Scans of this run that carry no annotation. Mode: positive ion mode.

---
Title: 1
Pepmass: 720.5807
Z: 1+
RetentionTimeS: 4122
MZ: [183.985, 580.656, 594.606, 634.166, 661.921, 684.026, 699.683, 702.132]
RelativeIntensity: [1000, 66, 72, 45, 49, 54, 48, 68]

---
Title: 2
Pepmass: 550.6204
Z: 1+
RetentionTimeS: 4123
MZ: [219.150, 238.199, 239.227, 240.203, 265.286, 266.322, 293.117, 313.252, 314.219, 495.267, 532.521]
RelativeIntensity: [63, 106, 319, 66, 60, 67, 56, 97, 111, 1000, 56]

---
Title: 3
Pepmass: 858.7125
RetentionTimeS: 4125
MZ: [183.990, 185.027, 185.993, 717.717]
RelativeIntensity: [1000, 249, 102, 269]

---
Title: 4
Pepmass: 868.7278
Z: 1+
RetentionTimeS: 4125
MZ: [184.093, 261.299, 265.230, 366.357, 446.380, 537.691, 547.737, 575.532, 586.882, 597.679, 600.688, 601.372, 623.679, 626.896, 638.657, 673.867, 685.645, 695.741, 769.816, 779.742, 783.965, 808.877, 809.817, 812.620, 825.759, 837.564, 850.973, 851.769]
RelativeIntensity: [1000, 177, 183, 228, 186, 408, 214, 277, 269, 251, 227, 165, 161, 325, 182, 236, 293, 187, 160, 288, 388, 233, 395, 449, 205, 163, 510, 719]

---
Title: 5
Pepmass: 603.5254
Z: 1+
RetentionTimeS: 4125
MZ: [91.053, 93.069, 95.084, 97.064, 97.100, 107.084, 109.100, 111.079, 111.115, 121.099, 123.115, 135.115, 137.131, 139.110, 149.130, 151.146, 153.125, 163.146, 165.161, 247.238, 265.249, 603.525]
RelativeIntensity: [48, 294, 1000, 45, 455, 261, 606, 56, 193, 589, 214, 529, 84, 47, 231, 64, 57, 88, 52, 92, 122, 87]

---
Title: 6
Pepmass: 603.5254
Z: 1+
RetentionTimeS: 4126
MZ: [135.114, 149.071, 151.160, 153.192, 165.184, 247.275, 263.271, 265.231, 266.235, 293.223, 319.336, 337.355, 340.375, 511.434, 529.581, 547.525, 585.693]
RelativeIntensity: [81, 91, 46, 42, 41, 210, 70, 1000, 121, 55, 84, 66, 44, 54, 225, 53, 61]

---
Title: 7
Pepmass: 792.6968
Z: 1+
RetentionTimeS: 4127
MZ: [465.534, 467.407, 491.439, 493.460, 495.454, 519.460, 521.481, 547.455, 549.528, 575.553, 577.547, 603.576, 631.635, 757.772, 775.741]
RelativeIntensity: [89, 66, 81, 1000, 717, 328, 408, 339, 123, 435, 72, 584, 87, 49, 336]

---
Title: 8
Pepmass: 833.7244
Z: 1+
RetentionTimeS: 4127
MZ: [184.071, 185.074, 186.075]
RelativeIntensity: [1000, 288, 177]

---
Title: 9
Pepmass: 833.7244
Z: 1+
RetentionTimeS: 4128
MZ: [183.990, 185.173, 186.094, 328.943, 479.372, 506.422, 521.586, 568.356, 576.655, 577.799, 582.300, 640.301, 650.798, 702.466, 707.791, 746.688, 751.598, 774.627, 797.087, 802.711, 814.915, 816.715]
RelativeIntensity: [1000, 359, 62, 66, 71, 45, 72, 101, 43, 71, 95, 54, 55, 73, 104, 104, 86, 188, 42, 56, 65, 106]

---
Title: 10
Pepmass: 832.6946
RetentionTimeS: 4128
MZ: [184.053, 185.118, 186.068, 706.711, 815.835]
RelativeIntensity: [1000, 238, 153, 86, 55]

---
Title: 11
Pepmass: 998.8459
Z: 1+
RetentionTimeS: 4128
MZ: [95.085, 97.099, 125.871, 136.900, 136.965, 184.070, 222.163, 240.757, 241.053, 258.905, 263.009, 265.249, 313.269, 339.283, 352.119, 408.393, 530.748, 537.516, 689.680, 746.509, 973.772, 991.460]
RelativeIntensity: [94, 71, 57, 56, 55, 453, 58, 63, 51, 47, 50, 78, 1000, 69, 57, 53, 59, 236, 59, 61, 56, 69]

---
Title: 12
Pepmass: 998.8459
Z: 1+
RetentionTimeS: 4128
MZ: [313.276, 427.369, 537.549, 555.515, 563.642, 581.557, 605.471, 739.697, 938.907, 962.998, 963.940, 980.087, 980.955, 981.850, 998.849]
RelativeIntensity: [265, 115, 1000, 476, 185, 51, 60, 92, 82, 66, 183, 78, 120, 83, 461]

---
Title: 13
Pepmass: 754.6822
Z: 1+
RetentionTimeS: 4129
MZ: [95.084, 97.100, 109.100, 111.115, 123.115, 137.131, 151.146, 155.141, 165.162, 179.177, 183.172, 211.203, 239.234, 467.403, 481.419, 495.434, 509.450, 523.465, 537.480, 565.512]
RelativeIntensity: [1000, 293, 748, 161, 392, 168, 66, 58, 45, 49, 75, 130, 89, 116, 402, 261, 403, 153, 180, 55]

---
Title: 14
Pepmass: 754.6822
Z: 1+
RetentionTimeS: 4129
MZ: [392.354, 453.355, 467.408, 471.331, 481.476, 495.471, 506.487, 509.533, 510.449, 523.505, 537.589, 549.429, 564.942, 565.655, 571.472, 613.573, 681.413, 695.481, 710.594, 711.513, 712.710, 718.164, 735.875, 736.784, 737.600]
RelativeIntensity: [274, 73, 135, 42, 761, 613, 46, 1000, 50, 466, 492, 59, 52, 239, 93, 207, 45, 797, 74, 132, 54, 63, 416, 420, 66]

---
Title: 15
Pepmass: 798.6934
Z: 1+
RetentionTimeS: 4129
MZ: [184.070, 185.074, 266.986, 495.424]
RelativeIntensity: [1000, 122, 57, 44]

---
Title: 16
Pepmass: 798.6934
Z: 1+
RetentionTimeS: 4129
MZ: [184.051, 453.458, 454.496, 515.502, 516.400, 517.477, 518.475, 519.670, 541.948, 542.618, 543.534, 544.506, 545.507, 547.398, 570.593, 571.590, 592.589, 598.495, 599.583, 605.580, 609.605, 610.656, 626.684, 627.606, 739.540, 740.662, 781.825, 782.813]
RelativeIntensity: [453, 453, 534, 201, 319, 450, 365, 177, 133, 403, 421, 237, 167, 419, 149, 191, 132, 223, 504, 108, 108, 182, 228, 452, 131, 782, 392, 1000]

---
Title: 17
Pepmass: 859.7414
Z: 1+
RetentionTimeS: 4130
MZ: [184.071, 185.074, 186.075]
RelativeIntensity: [1000, 219, 174]

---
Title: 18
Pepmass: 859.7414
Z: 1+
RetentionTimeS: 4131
MZ: [183.996, 184.991, 185.960, 476.508, 575.485, 603.632, 604.589, 675.824, 717.760, 718.826, 719.777, 773.548, 801.664, 817.718, 842.199, 842.940, 843.826]
RelativeIntensity: [565, 156, 164, 49, 77, 164, 50, 135, 66, 126, 1000, 46, 84, 57, 63, 154, 338]

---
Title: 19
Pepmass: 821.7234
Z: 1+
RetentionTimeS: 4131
MZ: [95.084, 96.088, 97.100, 109.100, 121.100, 122.103, 123.115, 124.119, 135.115, 146.980, 184.071, 185.074, 264.237, 266.254, 520.438, 521.442, 522.449, 523.456, 524.459, 547.460, 548.467, 549.472, 550.478, 575.488, 576.493, 578.506, 603.519, 604.521]
RelativeIntensity: [302, 102, 125, 220, 125, 71, 111, 71, 107, 84, 1000, 113, 64, 68, 162, 353, 438, 383, 356, 94, 180, 287, 235, 134, 210, 65, 207, 242]

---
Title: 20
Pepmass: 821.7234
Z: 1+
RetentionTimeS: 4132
MZ: [520.531, 521.534, 522.497, 523.533, 524.520, 547.564, 548.507, 549.512, 550.501, 551.509, 574.533, 575.604, 576.648, 577.583, 578.631, 602.626, 603.604, 604.588, 631.643, 675.738, 697.745, 723.709, 762.654, 786.835, 803.599, 804.746]
RelativeIntensity: [175, 360, 442, 327, 254, 81, 201, 310, 346, 45, 95, 182, 250, 78, 100, 92, 240, 311, 45, 50, 65, 52, 67, 135, 82, 1000]

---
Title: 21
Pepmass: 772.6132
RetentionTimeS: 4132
MZ: [184.129, 264.965, 379.251, 487.525, 488.428, 490.531, 492.900, 493.554, 495.129, 515.463, 518.609, 523.869, 524.544, 545.560, 546.611, 572.618, 574.615, 599.598, 600.543, 628.563, 713.706, 714.851, 716.775, 729.519, 730.779, 741.881, 754.894, 755.736]
RelativeIntensity: [1000, 53, 60, 64, 200, 254, 74, 81, 63, 52, 69, 61, 69, 89, 59, 59, 123, 140, 161, 131, 84, 75, 86, 53, 118, 75, 428, 151]

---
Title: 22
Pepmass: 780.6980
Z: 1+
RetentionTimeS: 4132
MZ: [95.084, 97.100, 109.100, 111.115, 121.100, 123.115, 135.115, 137.130, 146.980, 184.071, 185.074, 211.201, 237.215, 265.249, 389.298, 481.418, 493.418, 507.432, 509.448, 521.448, 535.463, 549.480, 563.491, 577.515, 591.526, 597.478, 656.624, 737.555]
RelativeIntensity: [693, 279, 379, 169, 155, 314, 163, 162, 404, 630, 103, 111, 91, 160, 93, 1000, 432, 374, 705, 621, 560, 494, 415, 125, 278, 276, 103, 75]

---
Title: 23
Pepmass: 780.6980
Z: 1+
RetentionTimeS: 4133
MZ: [313.363, 467.438, 481.371, 482.090, 493.481, 495.565, 507.510, 509.472, 521.452, 523.649, 524.696, 535.552, 549.603, 563.521, 577.569, 591.692, 597.589, 619.593, 634.709, 639.867, 682.548, 703.848, 721.515, 737.494, 762.763, 763.689]
RelativeIntensity: [42, 65, 997, 80, 336, 43, 408, 1000, 567, 67, 51, 813, 627, 492, 251, 541, 75, 55, 43, 47, 55, 62, 509, 99, 239, 343]

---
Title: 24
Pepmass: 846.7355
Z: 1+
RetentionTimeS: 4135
MZ: [95.084, 109.100, 184.071, 185.074, 547.462, 548.468, 549.472, 574.482, 575.487, 601.502]
RelativeIntensity: [64, 48, 1000, 49, 79, 108, 121, 60, 86, 51]

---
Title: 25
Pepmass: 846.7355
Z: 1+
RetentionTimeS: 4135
MZ: [184.025, 546.461, 547.552, 548.510, 549.504, 550.602, 564.659, 573.609, 574.552, 575.578, 576.522, 577.527, 589.778, 590.699, 592.605, 600.646, 601.614, 602.585, 603.608, 619.530, 661.613, 787.676, 811.778, 828.834, 829.756]
RelativeIntensity: [157, 135, 292, 325, 342, 41, 51, 121, 305, 358, 90, 60, 51, 61, 49, 72, 208, 89, 71, 62, 60, 62, 123, 69, 1000]

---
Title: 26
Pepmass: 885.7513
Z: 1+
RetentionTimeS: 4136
MZ: [184.071, 185.074, 186.075]
RelativeIntensity: [1000, 147, 48]

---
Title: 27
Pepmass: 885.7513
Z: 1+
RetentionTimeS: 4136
MZ: [184.154, 319.095, 321.329, 392.449, 499.412, 538.588, 552.681, 557.417, 575.650, 601.536, 602.580, 603.675, 604.653, 605.601, 629.542, 657.642, 687.871, 699.409, 733.026, 761.798, 785.609, 800.021, 855.993, 866.947, 867.976, 872.192, 884.050]
RelativeIntensity: [415, 99, 139, 118, 107, 138, 157, 115, 192, 194, 526, 834, 191, 138, 594, 284, 140, 172, 102, 94, 187, 101, 223, 363, 1000, 96, 169]

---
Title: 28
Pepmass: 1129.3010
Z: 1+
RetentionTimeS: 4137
MZ: [281.091, 315.072, 341.048, 341.883, 343.131, 355.016, 356.161, 390.097, 429.104, 430.128, 431.119, 552.837, 651.195, 796.905, 841.722, 847.670, 877.667, 955.795, 1000.009, 1043.889, 1070.022, 1070.808, 1074.721, 1082.158, 1101.138, 1111.953, 1112.928, 1113.545]
RelativeIntensity: [315, 189, 376, 250, 247, 824, 242, 375, 643, 218, 709, 210, 267, 438, 333, 321, 792, 269, 266, 196, 261, 819, 396, 243, 205, 528, 1000, 444]

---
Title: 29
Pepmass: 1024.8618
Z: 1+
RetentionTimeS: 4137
MZ: [95.084, 97.100, 109.099, 121.100, 135.115, 165.155, 184.070, 190.021, 265.247, 287.901, 313.270, 328.953, 329.957, 330.955, 339.285, 352.994, 381.873, 388.028, 389.029, 390.029, 454.698, 552.394, 636.758, 646.318, 647.085, 832.403, 917.656, 996.901]
RelativeIntensity: [187, 132, 166, 120, 106, 80, 1000, 70, 130, 79, 187, 239, 132, 225, 271, 82, 62, 404, 177, 246, 76, 67, 69, 69, 79, 73, 69, 70]

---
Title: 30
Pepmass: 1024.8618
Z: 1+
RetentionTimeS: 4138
MZ: [339.252, 373.458, 387.986, 390.034, 427.324, 449.017, 504.362, 563.609, 576.637, 577.607, 581.528, 685.971, 686.780, 739.656, 765.666, 770.457, 838.653, 878.594, 881.839, 964.826, 965.849, 966.953, 979.117, 989.051, 989.999, 992.505, 1006.135, 1007.089]
RelativeIntensity: [268, 56, 83, 64, 206, 50, 91, 1000, 54, 167, 428, 56, 46, 58, 79, 89, 57, 152, 42, 168, 85, 65, 44, 42, 250, 42, 196, 323]

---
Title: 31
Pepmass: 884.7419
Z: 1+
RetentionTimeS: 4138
MZ: [184.055, 186.024, 319.224, 321.231, 322.358, 399.239, 425.483, 469.439, 537.633, 563.946, 565.465, 575.695, 602.550, 605.329, 627.550, 628.596, 631.573, 645.605, 660.129, 816.807, 824.638, 825.858, 826.777, 850.430, 853.812, 856.967, 865.905, 867.107]
RelativeIntensity: [364, 196, 428, 290, 176, 341, 233, 199, 284, 269, 197, 153, 711, 160, 280, 617, 354, 197, 182, 206, 230, 206, 343, 365, 207, 157, 432, 1000]

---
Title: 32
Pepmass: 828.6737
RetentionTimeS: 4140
MZ: [184.018, 472.371, 560.576, 572.576, 576.533, 600.579, 769.162, 769.873, 810.763]
RelativeIntensity: [1000, 41, 48, 45, 94, 178, 97, 70, 117]

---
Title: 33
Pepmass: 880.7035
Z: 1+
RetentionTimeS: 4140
MZ: [184.021, 696.645, 697.876, 820.651, 821.735, 822.589, 837.818]
RelativeIntensity: [459, 42, 65, 213, 1000, 44, 65]

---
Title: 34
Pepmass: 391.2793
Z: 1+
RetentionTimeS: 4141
MZ: [195.118, 201.102, 205.191, 219.133, 251.197, 261.266, 265.145, 294.352, 303.296, 321.288, 331.107, 332.335, 333.170, 345.199, 373.348]
RelativeIntensity: [77, 137, 225, 197, 109, 127, 109, 1000, 54, 175, 89, 98, 127, 133, 142]

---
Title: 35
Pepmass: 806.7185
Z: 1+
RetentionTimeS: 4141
MZ: [95.084, 109.100, 184.071, 185.074, 186.075, 507.433, 509.449, 521.449, 535.464, 547.464, 561.480, 575.493, 589.509]
RelativeIntensity: [50, 49, 1000, 229, 93, 127, 49, 65, 88, 42, 51, 41, 40]

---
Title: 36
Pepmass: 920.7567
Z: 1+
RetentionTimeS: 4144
MZ: [573.650, 575.645, 591.680, 599.491, 601.553, 603.686, 621.648, 623.524, 625.700, 647.649, 649.648, 737.717, 861.688, 885.862, 902.930, 903.803]
RelativeIntensity: [110, 69, 53, 501, 276, 44, 133, 184, 84, 76, 59, 258, 1000, 68, 48, 844]

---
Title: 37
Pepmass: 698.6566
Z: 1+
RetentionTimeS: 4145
MZ: [311.329, 312.348, 411.436, 425.471, 431.473, 441.441, 453.405, 492.687, 509.729, 518.661, 520.770, 546.742, 551.531, 558.717, 573.552, 574.743, 578.730, 580.738, 638.604, 639.403, 653.143, 656.734, 662.898, 669.188, 680.656, 681.538, 682.461, 689.659]
RelativeIntensity: [195, 97, 99, 414, 95, 87, 201, 69, 58, 94, 63, 69, 87, 86, 61, 68, 91, 92, 175, 60, 78, 79, 74, 92, 1000, 557, 83, 78]

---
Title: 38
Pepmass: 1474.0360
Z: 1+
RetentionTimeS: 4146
MZ: [528.625, 599.524, 600.518, 601.628, 665.571, 675.469, 796.812, 847.703, 855.631, 871.718, 873.464, 874.856, 875.649, 876.446, 881.653, 897.593, 1088.013, 1136.658, 1163.663, 1191.917, 1194.931, 1258.854, 1264.260, 1332.839, 1403.060, 1414.507, 1456.741, 1457.858]
RelativeIntensity: [155, 173, 391, 314, 113, 117, 104, 171, 147, 230, 715, 1000, 533, 170, 237, 171, 111, 182, 118, 282, 160, 198, 217, 137, 124, 224, 143, 294]

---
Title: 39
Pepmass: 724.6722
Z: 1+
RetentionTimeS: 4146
MZ: [91.053, 93.069, 95.084, 105.068, 107.084, 109.100, 119.084, 120.965, 121.099, 129.053, 131.084, 133.100, 135.115, 137.130, 145.099, 147.114, 149.130, 164.006, 184.071, 191.177, 203.176, 266.280, 269.222, 361.269, 364.256, 425.370, 681.472, 706.723]
RelativeIntensity: [129, 151, 244, 128, 130, 121, 165, 94, 229, 125, 91, 173, 117, 85, 68, 104, 75, 145, 70, 81, 217, 218, 76, 1000, 454, 111, 89, 189]

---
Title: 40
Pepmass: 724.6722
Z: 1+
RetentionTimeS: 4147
MZ: [361.277, 364.228, 425.319, 451.498, 453.410, 479.499, 563.619, 583.450, 666.585, 681.591, 705.803, 706.625, 707.618]
RelativeIntensity: [309, 1000, 230, 64, 46, 54, 63, 42, 75, 316, 171, 525, 305]

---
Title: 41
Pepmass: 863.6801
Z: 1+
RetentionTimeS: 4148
MZ: [197.068, 323.378, 325.266, 337.201, 421.249, 435.422, 473.426, 509.444, 521.475, 523.622, 535.416, 543.546, 546.491, 564.685, 581.973, 591.461, 603.512, 606.523, 611.723, 616.582, 620.601, 679.768, 711.539, 727.596, 794.041, 794.849, 804.777, 833.528]
RelativeIntensity: [1000, 346, 209, 188, 204, 201, 202, 272, 263, 393, 202, 232, 264, 270, 208, 220, 194, 242, 209, 279, 252, 192, 324, 315, 207, 188, 210, 235]

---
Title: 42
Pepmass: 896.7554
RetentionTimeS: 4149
MZ: [551.618, 597.608, 599.548, 653.629, 713.815, 721.683, 837.677, 853.807, 861.880, 879.111, 879.802]
RelativeIntensity: [50, 147, 604, 42, 41, 43, 128, 96, 58, 180, 1000]

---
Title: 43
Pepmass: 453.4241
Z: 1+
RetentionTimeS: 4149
MZ: [95.084, 97.100, 98.103, 99.116, 109.100, 111.115, 123.115, 137.131, 155.141, 173.152, 182.010, 197.078, 213.182, 327.074, 377.279, 379.400, 397.395, 453.425]
RelativeIntensity: [424, 192, 38, 36, 152, 91, 98, 147, 288, 78, 20, 46, 96, 48, 24, 23, 34, 1000]

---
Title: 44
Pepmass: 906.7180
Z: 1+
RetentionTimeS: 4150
MZ: [184.070, 311.312, 343.193, 388.176, 459.388, 464.446, 530.722, 587.726, 593.568, 596.686, 600.981, 612.744, 624.505, 649.623, 698.636, 735.577, 748.646, 771.682, 783.742, 843.480, 846.837, 847.829, 860.562, 869.110, 880.652, 887.933, 889.585, 898.335]
RelativeIntensity: [408, 751, 116, 95, 120, 77, 88, 136, 89, 162, 67, 83, 134, 85, 174, 175, 102, 99, 67, 100, 338, 1000, 78, 108, 86, 369, 163, 107]

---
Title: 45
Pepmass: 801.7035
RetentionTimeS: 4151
MZ: [185.130, 264.262, 277.164, 429.316, 465.396, 487.452, 517.796, 520.306, 523.715, 537.359, 545.484, 549.143, 551.630, 573.698, 581.494, 601.788, 629.841, 661.815, 672.736, 704.254, 729.605, 741.887, 742.776, 783.995]
RelativeIntensity: [106, 301, 331, 614, 549, 490, 644, 247, 551, 1000, 497, 302, 434, 250, 328, 490, 361, 729, 566, 940, 456, 985, 517, 332]

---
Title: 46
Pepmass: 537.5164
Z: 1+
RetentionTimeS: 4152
MZ: [112.112, 113.061, 119.095, 123.147, 239.281, 291.253, 301.315, 313.274, 341.399, 428.349, 481.237, 482.425, 520.536, 529.219]
RelativeIntensity: [205, 185, 370, 405, 1000, 535, 270, 592, 282, 349, 124, 306, 697, 231]

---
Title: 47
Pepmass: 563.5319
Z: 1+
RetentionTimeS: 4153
MZ: [121.102, 123.118, 135.069, 137.141, 163.047, 179.172, 191.163, 207.166, 219.184, 225.256, 226.222, 238.228, 239.232, 245.300, 249.202, 251.178, 263.280, 279.230, 281.345, 289.294, 307.375, 313.290, 327.329, 489.456, 527.478, 533.911, 539.109, 545.787]
RelativeIntensity: [77, 86, 145, 106, 92, 74, 95, 77, 64, 306, 66, 116, 518, 86, 61, 397, 187, 222, 99, 408, 1000, 352, 254, 91, 83, 168, 71, 110]

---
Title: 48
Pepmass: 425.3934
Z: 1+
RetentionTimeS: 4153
MZ: [95.084, 97.100, 99.116, 109.100, 111.115, 113.131, 123.116, 127.110, 145.120, 185.151, 329.951, 425.394]
RelativeIntensity: [91, 71, 72, 222, 51, 39, 28, 512, 111, 135, 22, 1000]

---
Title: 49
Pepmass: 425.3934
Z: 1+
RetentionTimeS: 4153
MZ: [97.024, 99.032, 113.091, 127.107, 137.155, 141.129, 151.074, 179.215, 183.167, 185.057, 225.150, 257.306, 263.310, 281.323, 283.220, 329.273, 369.302, 407.368]
RelativeIntensity: [103, 441, 369, 442, 116, 435, 57, 71, 223, 185, 474, 50, 494, 1000, 43, 57, 52, 129]

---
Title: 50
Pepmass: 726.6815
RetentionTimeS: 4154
MZ: [197.063, 198.000, 337.351, 362.411, 363.229, 364.332, 365.318, 366.207, 388.187, 390.319, 441.460, 467.483, 531.468, 544.683, 616.560, 626.444, 630.788, 649.889, 666.689, 667.651, 668.492, 679.400, 683.631, 694.623, 698.838, 708.142, 708.869, 709.664]
RelativeIntensity: [498, 208, 129, 108, 156, 897, 166, 110, 96, 248, 90, 127, 135, 141, 128, 108, 109, 87, 171, 705, 223, 115, 330, 231, 94, 230, 1000, 721]

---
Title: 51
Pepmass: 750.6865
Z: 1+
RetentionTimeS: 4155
MZ: [95.084, 184.071, 185.074, 186.075, 361.268, 387.285]
RelativeIntensity: [40, 1000, 269, 93, 47, 122]

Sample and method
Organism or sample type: Homo sapiens
MS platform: LTQ Orbitrap Velos
Study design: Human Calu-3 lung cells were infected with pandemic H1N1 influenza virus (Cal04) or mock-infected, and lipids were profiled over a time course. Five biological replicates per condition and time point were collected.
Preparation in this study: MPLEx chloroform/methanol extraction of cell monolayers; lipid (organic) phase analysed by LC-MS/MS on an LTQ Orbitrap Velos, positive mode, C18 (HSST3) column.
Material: cultured lung cells, lipid extract
Time: 24 h
Strain: Calu-3
Treatment: pandemic H1N1 influenza virus (Cal04)
Method: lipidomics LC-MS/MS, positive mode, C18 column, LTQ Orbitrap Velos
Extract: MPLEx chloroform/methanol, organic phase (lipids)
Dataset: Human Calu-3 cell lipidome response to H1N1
